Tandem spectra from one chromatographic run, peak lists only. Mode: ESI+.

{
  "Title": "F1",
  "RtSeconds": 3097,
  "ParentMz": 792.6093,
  "msms": [[183.9696, 17], [185.0777, 2], [605.5674, 2], [606.6451, 2], [607.5928, 8], [609.6258, 9], [649.5649, 2], [650.6245, 2], [651.6131, 19], [732.6923, 2], [733.5596, 65], [734.5828, 100], [754.4587, 2], [774.4360, 9]]
}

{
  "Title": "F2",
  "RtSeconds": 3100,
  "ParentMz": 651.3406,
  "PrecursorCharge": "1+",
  "msms": [[151.1281, 2], [277.2470, 14], [295.2827, 100], [322.0407, 53], [341.3499, 7], [595.5017, 3], [632.5154, 6], [633.7045, 24], [634.3828, 76]]
}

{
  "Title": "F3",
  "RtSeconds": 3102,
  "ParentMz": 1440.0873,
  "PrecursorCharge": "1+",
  "msms": [[706.6083, 81], [707.6046, 90], [708.5925, 19], [720.6221, 12], [721.6254, 14], [732.6426, 89], [733.6091, 100], [734.6010, 23], [746.6241, 11], [747.6346, 15], [890.6589, 6], [916.6953, 6], [1380.0867, 7], [1381.0654, 5]]
}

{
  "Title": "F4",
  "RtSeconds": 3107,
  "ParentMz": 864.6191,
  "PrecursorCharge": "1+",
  "msms": [[522.5784, 3], [540.6003, 26], [653.6171, 36], [665.6975, 2], [679.6873, 33], [702.5242, 4], [714.0270, 3], [733.6246, 5], [754.7296, 3], [763.6626, 4], [806.0062, 7], [806.6694, 100], [846.6835, 10], [847.7972, 3]]
}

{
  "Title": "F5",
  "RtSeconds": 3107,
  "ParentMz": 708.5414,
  "msms": [[184.0732, 100], [185.0769, 25], [186.0777, 11], [708.5424, 3]]
}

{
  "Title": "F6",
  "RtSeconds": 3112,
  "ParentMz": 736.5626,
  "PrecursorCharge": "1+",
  "msms": [[124.9997, 2], [184.0733, 100], [185.0770, 28], [186.0779, 33], [187.0811, 7]]
}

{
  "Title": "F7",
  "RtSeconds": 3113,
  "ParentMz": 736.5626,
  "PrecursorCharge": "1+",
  "msms": [[183.9892, 100], [184.9856, 36], [185.9904, 33], [186.9610, 9], [677.4843, 7], [718.6330, 2]]
}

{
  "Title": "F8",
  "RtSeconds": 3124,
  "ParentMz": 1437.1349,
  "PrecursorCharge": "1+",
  "msms": [[705.6727, 66], [706.5548, 3], [719.7297, 4], [732.6783, 100], [733.6451, 3], [746.7015, 9], [888.8303, 2], [915.7133, 100], [916.7231, 2]]
}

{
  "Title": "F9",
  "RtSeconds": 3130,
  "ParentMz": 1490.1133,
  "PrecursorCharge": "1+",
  "msms": [[732.5972, 88], [746.6194, 13], [758.5908, 100], [772.6293, 13], [915.6069, 6], [941.6865, 6], [1431.0397, 5]]
}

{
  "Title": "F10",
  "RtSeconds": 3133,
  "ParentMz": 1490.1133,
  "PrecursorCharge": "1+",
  "msms": [[732.6563, 69], [733.6821, 88], [734.6930, 49], [746.6699, 9], [747.6931, 13], [748.6962, 9], [758.6801, 58], [759.6895, 100], [760.6736, 70], [772.6738, 8], [773.6980, 15], [774.7101, 11], [943.7216, 6], [1433.2283, 12]]
}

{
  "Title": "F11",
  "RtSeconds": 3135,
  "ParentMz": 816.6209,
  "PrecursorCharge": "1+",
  "msms": [[184.0494, 28], [617.7252, 2], [629.6108, 19], [630.6570, 15], [631.6519, 100], [632.4780, 3], [633.5773, 15], [675.7314, 8], [718.5688, 25], [757.5721, 74], [758.6665, 50], [798.7790, 5], [799.7281, 15]]
}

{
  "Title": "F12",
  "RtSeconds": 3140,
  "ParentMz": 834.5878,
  "msms": [[184.0144, 100], [185.0006, 25], [185.9978, 8], [207.9554, 3], [627.6738, 3], [649.6180, 15], [747.5923, 6]]
}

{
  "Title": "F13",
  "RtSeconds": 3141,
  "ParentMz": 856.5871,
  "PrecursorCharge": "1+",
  "msms": [[104.1068, 3], [124.9999, 7], [146.9818, 33], [163.0150, 4], [184.0733, 100], [308.0040, 8], [308.0638, 3], [476.3149, 13], [478.3286, 6], [485.1970, 4], [504.3433, 3], [672.5049, 4], [673.5085, 15], [769.4713, 4]]
}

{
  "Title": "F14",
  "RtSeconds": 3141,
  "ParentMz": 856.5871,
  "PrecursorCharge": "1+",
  "msms": [[183.9891, 4], [308.0947, 3], [476.3887, 8], [478.4326, 4], [504.3771, 3], [600.3104, 6], [602.4550, 4], [672.6611, 4], [673.5801, 13], [769.5923, 6], [796.5836, 35], [797.5864, 100], [798.6118, 2], [838.6432, 2]]
}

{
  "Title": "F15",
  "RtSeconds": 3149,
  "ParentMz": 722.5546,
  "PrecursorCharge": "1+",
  "msms": [[124.9998, 2], [146.9819, 8], [184.0733, 100], [185.0770, 22], [186.0777, 7], [722.5542, 55]]
}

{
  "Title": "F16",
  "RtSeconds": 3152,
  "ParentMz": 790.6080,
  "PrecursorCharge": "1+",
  "msms": [[184.0194, 58], [506.4968, 2], [524.3808, 7], [591.6305, 17], [603.6385, 5], [604.6494, 9], [605.6419, 60], [649.0266, 2], [649.6310, 23], [692.5667, 11], [730.6047, 7], [731.6963, 7], [732.6281, 100]]
}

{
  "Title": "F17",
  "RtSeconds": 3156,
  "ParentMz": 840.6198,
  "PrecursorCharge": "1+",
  "msms": [[628.6680, 2], [630.5318, 6], [642.5303, 3], [654.7032, 10], [655.7123, 7], [656.6030, 43], [700.6686, 3], [781.6456, 3], [782.7567, 10], [783.6349, 100], [823.5909, 7]]
}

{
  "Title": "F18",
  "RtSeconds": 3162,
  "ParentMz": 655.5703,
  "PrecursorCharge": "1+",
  "msms": [[144.9721, 17], [158.9999, 14], [173.0205, 12], [185.0538, 15], [187.0906, 13], [201.0829, 17], [203.1015, 33], [215.0953, 22], [267.1975, 23], [297.2108, 24], [315.2586, 20], [341.3014, 81], [353.2391, 13], [371.2856, 100]]
}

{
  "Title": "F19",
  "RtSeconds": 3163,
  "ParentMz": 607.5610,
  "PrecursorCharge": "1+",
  "msms": [[135.0150, 10], [151.0568, 8], [247.2171, 17], [248.2018, 20], [249.2173, 10], [265.2280, 100], [266.2263, 98], [267.2261, 51], [268.2263, 36], [321.2941, 28], [322.2606, 35], [323.2906, 10], [532.5895, 29], [533.5873, 11]]
}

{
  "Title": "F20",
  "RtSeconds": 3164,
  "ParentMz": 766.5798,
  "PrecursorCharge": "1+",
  "msms": [[184.0393, 100], [623.6246, 6], [624.7360, 12], [625.6082, 71], [626.3208, 3]]
}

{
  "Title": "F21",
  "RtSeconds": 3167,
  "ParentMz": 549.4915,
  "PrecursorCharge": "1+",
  "msms": [[123.0124, 13], [134.9781, 18], [137.0172, 13], [149.1076, 11], [211.1898, 9], [219.1289, 27], [237.1657, 100], [239.1761, 61], [265.2343, 20], [293.3057, 18], [475.5547, 17], [493.4484, 19], [531.5592, 56], [532.5136, 11]]
}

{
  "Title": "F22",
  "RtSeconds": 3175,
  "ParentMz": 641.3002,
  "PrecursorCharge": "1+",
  "msms": [[249.1881, 5], [267.2172, 84], [339.9910, 38], [622.2526, 4], [623.0615, 4], [624.1948, 100]]
}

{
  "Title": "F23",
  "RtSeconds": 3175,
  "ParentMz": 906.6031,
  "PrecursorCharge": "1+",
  "msms": [[308.0403, 18], [355.0961, 24], [429.0878, 27], [478.4026, 30], [526.3988, 19], [624.5253, 15], [650.3276, 33], [651.1541, 15], [759.6503, 18], [846.5937, 100], [847.5621, 19], [848.7574, 15], [888.5126, 43], [889.6310, 55]]
}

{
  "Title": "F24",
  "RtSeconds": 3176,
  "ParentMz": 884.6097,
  "msms": [[183.9301, 8], [310.0518, 5], [478.3817, 13], [502.3644, 23], [503.3976, 12], [504.3362, 12], [604.3881, 11], [628.4345, 28], [690.5850, 6], [698.6703, 5], [824.5581, 100], [825.6104, 8], [866.7209, 16], [867.6834, 7]]
}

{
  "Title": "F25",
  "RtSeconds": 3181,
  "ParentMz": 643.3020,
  "msms": [[249.2805, 5], [267.2618, 67], [269.2210, 24], [303.3704, 3], [340.0538, 15], [341.1671, 9], [342.0386, 19], [624.3798, 3], [625.0251, 10], [625.8376, 30], [626.4475, 100]]
}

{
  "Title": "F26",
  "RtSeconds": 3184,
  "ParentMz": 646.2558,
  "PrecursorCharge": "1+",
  "msms": [[311.3863, 8], [364.3264, 10], [391.3284, 5], [543.6636, 9], [573.7847, 7], [585.8511, 7], [586.5410, 8], [588.5460, 12], [589.4886, 6], [604.6815, 10], [610.6364, 8], [627.5478, 64], [628.5873, 100], [629.6089, 15]]
}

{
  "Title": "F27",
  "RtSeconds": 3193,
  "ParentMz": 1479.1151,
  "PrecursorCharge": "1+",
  "msms": [[720.6199, 65], [721.6366, 74], [722.6945, 46], [735.7335, 5], [758.6353, 58], [759.6695, 100], [760.6577, 52], [772.6338, 8], [773.7295, 12], [774.7115, 7], [790.6616, 5], [904.6873, 5], [942.7097, 9], [1421.1056, 7]]
}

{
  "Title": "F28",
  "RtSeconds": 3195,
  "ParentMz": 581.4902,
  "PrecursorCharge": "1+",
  "msms": [[199.1953, 5], [201.0699, 6], [239.2631, 5], [261.2361, 5], [265.1604, 6], [267.1676, 16], [279.2481, 100], [281.1752, 7], [283.2481, 8], [489.5384, 8], [507.6085, 5], [545.5577, 7], [563.3864, 50], [564.4877, 15]]
}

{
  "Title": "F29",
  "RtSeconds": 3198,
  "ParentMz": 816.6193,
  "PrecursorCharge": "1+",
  "msms": [[184.0846, 10], [605.6439, 100], [617.6636, 5], [629.6006, 9], [630.6829, 12], [631.6650, 67], [675.7690, 10], [718.5835, 12], [756.7382, 6], [757.6633, 33], [758.7021, 37], [798.7661, 7], [799.7539, 3]]
}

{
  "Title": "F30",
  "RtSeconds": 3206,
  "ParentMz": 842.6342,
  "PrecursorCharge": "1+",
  "msms": [[183.9700, 42], [341.3352, 7], [503.2550, 6], [515.2760, 4], [561.2768, 12], [656.5739, 13], [657.7431, 9], [658.7007, 44], [783.5016, 12], [784.5765, 27], [785.6616, 100], [800.6159, 6], [808.6898, 4], [825.7208, 16]]
}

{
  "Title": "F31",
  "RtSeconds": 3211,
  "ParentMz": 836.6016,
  "msms": [[184.0036, 100], [184.9693, 23], [185.9645, 7], [207.8848, 2], [629.5325, 2], [651.5764, 31], [738.7328, 2], [749.5897, 5], [754.7257, 3]]
}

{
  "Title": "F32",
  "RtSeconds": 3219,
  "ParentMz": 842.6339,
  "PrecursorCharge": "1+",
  "msms": [[183.9611, 28], [341.3065, 4], [342.4016, 2], [560.3372, 3], [655.6412, 8], [656.6226, 15], [657.6107, 100], [659.5021, 5], [782.8460, 7], [783.5697, 18], [784.6053, 38], [824.6757, 9]]
}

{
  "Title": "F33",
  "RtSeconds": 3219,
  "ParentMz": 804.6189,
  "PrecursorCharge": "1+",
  "msms": [[124.9998, 2], [146.9818, 16], [184.0733, 100], [313.2723, 2], [489.2405, 2], [599.5036, 5], [605.5490, 13], [621.4850, 35], [745.4763, 4]]
}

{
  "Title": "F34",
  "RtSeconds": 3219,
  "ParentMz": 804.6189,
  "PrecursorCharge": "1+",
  "msms": [[183.9958, 7], [605.6444, 53], [619.6472, 3], [621.5661, 10], [649.5822, 3], [744.7280, 6], [745.5906, 50], [746.6508, 100]]
}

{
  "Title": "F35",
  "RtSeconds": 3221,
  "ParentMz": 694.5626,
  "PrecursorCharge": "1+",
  "msms": [[124.9999, 2], [184.0734, 100], [185.0769, 26], [186.0777, 11]]
}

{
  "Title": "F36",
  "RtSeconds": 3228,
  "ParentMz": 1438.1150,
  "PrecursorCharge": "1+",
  "msms": [[690.6190, 4], [691.8271, 8], [692.6218, 100], [693.2881, 2], [706.6313, 11], [746.6252, 77], [747.6111, 6], [760.6113, 16], [875.6902, 3], [929.6879, 10], [1379.1069, 5]]
}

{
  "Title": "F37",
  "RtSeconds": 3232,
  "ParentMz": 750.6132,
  "msms": [[184.0733, 100], [185.0770, 41], [186.0778, 46], [187.0813, 11], [360.2608, 2]]
}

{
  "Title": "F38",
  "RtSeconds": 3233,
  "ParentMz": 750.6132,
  "msms": [[184.0047, 50], [184.9944, 20], [185.9982, 26], [359.2708, 14], [360.2865, 22], [361.3268, 18], [388.3057, 9], [389.3090, 17], [390.3100, 67], [391.3237, 86], [392.3375, 49], [393.4340, 13], [609.6027, 100], [732.6144, 34]]
}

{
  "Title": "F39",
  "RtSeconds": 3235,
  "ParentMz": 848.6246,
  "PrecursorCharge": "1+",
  "msms": [[120.9661, 13], [124.0369, 16], [184.0732, 51], [185.0776, 6], [198.0897, 3], [207.9969, 4], [222.0138, 100], [341.3045, 10], [463.2180, 6], [627.5340, 21], [649.5157, 67], [665.4394, 23], [747.4918, 18], [848.6190, 3]]
}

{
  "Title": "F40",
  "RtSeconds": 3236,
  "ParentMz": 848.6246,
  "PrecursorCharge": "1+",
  "msms": [[222.0297, 26], [564.5153, 5], [566.3366, 8], [605.5079, 10], [627.5792, 6], [649.7360, 45], [663.7645, 31], [665.5546, 25], [667.7575, 5], [747.6489, 100], [750.6794, 6], [789.5774, 9], [790.7227, 23], [830.6949, 6]]
}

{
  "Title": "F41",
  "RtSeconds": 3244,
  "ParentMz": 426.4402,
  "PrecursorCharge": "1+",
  "msms": [[170.1419, 100], [171.1949, 26], [198.2410, 55], [254.2918, 29], [282.3230, 11], [297.3604, 51], [298.3076, 11], [300.3681, 38], [301.3563, 15], [338.4050, 27], [354.4141, 10], [366.3897, 28], [369.9769, 16], [390.4229, 25]]
}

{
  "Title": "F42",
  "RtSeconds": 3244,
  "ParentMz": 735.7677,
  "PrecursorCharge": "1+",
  "msms": [[119.0853, 2], [184.0733, 18], [185.0773, 4], [203.1798, 2], [278.2833, 2], [350.2455, 3], [361.2740, 9], [368.3889, 99], [369.3918, 100], [376.2614, 4], [387.2895, 18]]
}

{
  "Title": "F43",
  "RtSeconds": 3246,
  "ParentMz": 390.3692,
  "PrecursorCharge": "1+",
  "msms": [[109.0126, 3], [121.0354, 4], [123.0291, 3], [166.0594, 4], [217.0866, 5], [250.2372, 3], [291.3144, 5], [292.2849, 100], [307.2027, 4], [344.4252, 6], [355.2351, 4], [371.3323, 5], [372.4534, 26], [373.3797, 12]]
}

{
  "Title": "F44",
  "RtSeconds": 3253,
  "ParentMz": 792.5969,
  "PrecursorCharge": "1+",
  "msms": [[184.0450, 37], [605.6713, 3], [606.6828, 4], [607.6645, 16], [651.6279, 100], [652.2666, 3]]
}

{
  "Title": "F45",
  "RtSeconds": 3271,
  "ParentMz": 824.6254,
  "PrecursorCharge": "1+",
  "msms": [[183.9753, 28], [185.0558, 5], [185.9785, 4], [436.4138, 4], [625.5502, 42], [639.6199, 100], [683.8837, 4], [723.5212, 11], [726.7288, 7], [742.6352, 30], [765.4393, 33], [766.6355, 39], [767.5789, 4], [806.6506, 11]]
}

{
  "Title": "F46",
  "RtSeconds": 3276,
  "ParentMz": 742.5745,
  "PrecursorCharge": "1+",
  "msms": [[184.0165, 73], [502.4396, 5], [601.6064, 100], [681.6639, 4], [682.5874, 36], [683.5466, 14]]
}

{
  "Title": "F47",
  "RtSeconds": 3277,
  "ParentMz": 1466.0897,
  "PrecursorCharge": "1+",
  "msms": [[718.6154, 21], [719.6181, 32], [720.7347, 19], [731.6541, 45], [732.7270, 88], [734.6626, 100], [735.6774, 39], [746.6650, 24], [747.6721, 18], [748.7065, 22], [749.8159, 7], [917.6821, 60], [918.6694, 61], [1407.1008, 10]]
}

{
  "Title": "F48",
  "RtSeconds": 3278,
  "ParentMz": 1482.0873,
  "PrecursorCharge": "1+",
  "msms": [[716.6118, 76], [730.6523, 14], [734.6609, 25], [735.6183, 39], [736.7659, 23], [745.8320, 6], [746.6378, 22], [747.6718, 29], [748.6705, 31], [750.7948, 6], [766.6349, 100], [780.7396, 11], [949.6604, 6], [1423.2178, 11]]
}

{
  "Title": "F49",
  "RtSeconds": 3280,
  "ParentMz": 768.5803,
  "msms": [[184.0147, 100], [184.9944, 15], [185.9747, 3], [526.3655, 3], [527.3593, 8], [528.3679, 3], [585.6641, 2], [627.5775, 2], [708.5640, 9], [709.5588, 16]]
}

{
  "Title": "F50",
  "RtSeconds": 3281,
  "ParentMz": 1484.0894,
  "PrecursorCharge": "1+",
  "msms": [[718.5891, 100], [732.6975, 9], [742.6111, 16], [756.7227, 2], [766.5963, 77], [767.7248, 3], [780.5914, 13], [901.7434, 5], [949.7021, 11], [1116.7584, 2], [1125.0350, 5], [1126.0498, 2], [1425.2001, 7]]
}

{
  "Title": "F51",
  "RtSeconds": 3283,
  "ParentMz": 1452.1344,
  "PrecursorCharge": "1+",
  "msms": [[716.6494, 4], [717.8433, 6], [718.6536, 100], [719.6120, 6], [732.6674, 11], [734.6139, 69], [735.6097, 8], [748.6353, 14], [901.7208, 3], [917.6456, 10], [1393.1152, 5]]
}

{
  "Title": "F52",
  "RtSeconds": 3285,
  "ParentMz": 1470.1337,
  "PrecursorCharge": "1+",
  "msms": [[734.7458, 66], [735.7120, 100], [736.6896, 57], [748.7379, 10], [749.7192, 15], [750.7084, 9], [917.7487, 3], [918.7897, 7], [919.7755, 5], [1411.1989, 6]]
}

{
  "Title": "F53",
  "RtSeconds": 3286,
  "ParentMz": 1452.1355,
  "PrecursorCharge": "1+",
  "msms": [[718.7297, 93], [719.6772, 100], [720.6528, 21], [732.6997, 10], [733.7869, 13], [734.7046, 58], [735.6558, 64], [736.6371, 13], [748.7041, 12], [749.6664, 14], [917.7026, 7], [918.7158, 10], [1394.0612, 7], [1395.1354, 4]]
}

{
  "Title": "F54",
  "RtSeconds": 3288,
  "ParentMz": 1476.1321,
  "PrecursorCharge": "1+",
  "msms": [[734.7078, 91], [735.7003, 79], [742.7123, 100], [743.7103, 93], [748.7054, 11], [749.7063, 13], [756.6992, 13], [757.7089, 13], [917.7749, 6], [918.7706, 8], [925.7927, 5], [926.7822, 5], [1418.2147, 9]]
}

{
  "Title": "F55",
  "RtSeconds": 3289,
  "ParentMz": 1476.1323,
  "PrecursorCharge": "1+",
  "msms": [[734.6992, 96], [742.6558, 100], [743.3171, 3], [748.6840, 15], [756.6836, 14], [917.7140, 8], [925.7800, 5], [1417.1866, 5]]
}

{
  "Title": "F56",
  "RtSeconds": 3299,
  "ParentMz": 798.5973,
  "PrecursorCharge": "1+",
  "msms": [[184.0393, 100], [185.0121, 7], [186.0174, 4], [656.6654, 6], [657.6487, 2], [674.6459, 2], [739.5988, 35], [753.7675, 2], [754.6157, 24], [755.5961, 10]]
}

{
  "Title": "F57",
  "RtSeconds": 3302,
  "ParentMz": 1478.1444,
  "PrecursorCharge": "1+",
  "msms": [[718.7025, 100], [719.6833, 96], [733.7036, 12], [734.6847, 26], [735.6628, 22], [744.7079, 44], [745.7054, 42], [760.7053, 67], [761.6923, 72], [774.7031, 14], [775.7166, 15], [943.7136, 10], [944.7217, 10], [1420.2267, 12]]
}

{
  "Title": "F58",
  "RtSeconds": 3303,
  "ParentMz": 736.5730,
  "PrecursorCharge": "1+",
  "msms": [[124.9998, 2], [184.0733, 100], [185.0770, 25], [186.0777, 11]]
}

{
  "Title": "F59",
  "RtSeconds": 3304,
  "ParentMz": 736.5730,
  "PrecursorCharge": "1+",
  "msms": [[184.0160, 100], [184.9968, 31], [186.0060, 12]]
}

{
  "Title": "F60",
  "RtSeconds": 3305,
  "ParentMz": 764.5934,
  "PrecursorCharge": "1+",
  "msms": [[124.9999, 8], [127.0042, 3], [184.0734, 100], [185.0771, 45], [186.0778, 45], [187.0813, 10]]
}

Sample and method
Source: Homo sapiens
MS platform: LTQ Orbitrap Velos
Study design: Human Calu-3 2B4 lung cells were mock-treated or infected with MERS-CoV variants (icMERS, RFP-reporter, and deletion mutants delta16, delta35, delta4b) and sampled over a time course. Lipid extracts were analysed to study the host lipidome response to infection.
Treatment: icMERS-CoV infection
Material: Calu-3 2B4 cells
Method: lipidomics, positive mode
Time: 0 hours
Project: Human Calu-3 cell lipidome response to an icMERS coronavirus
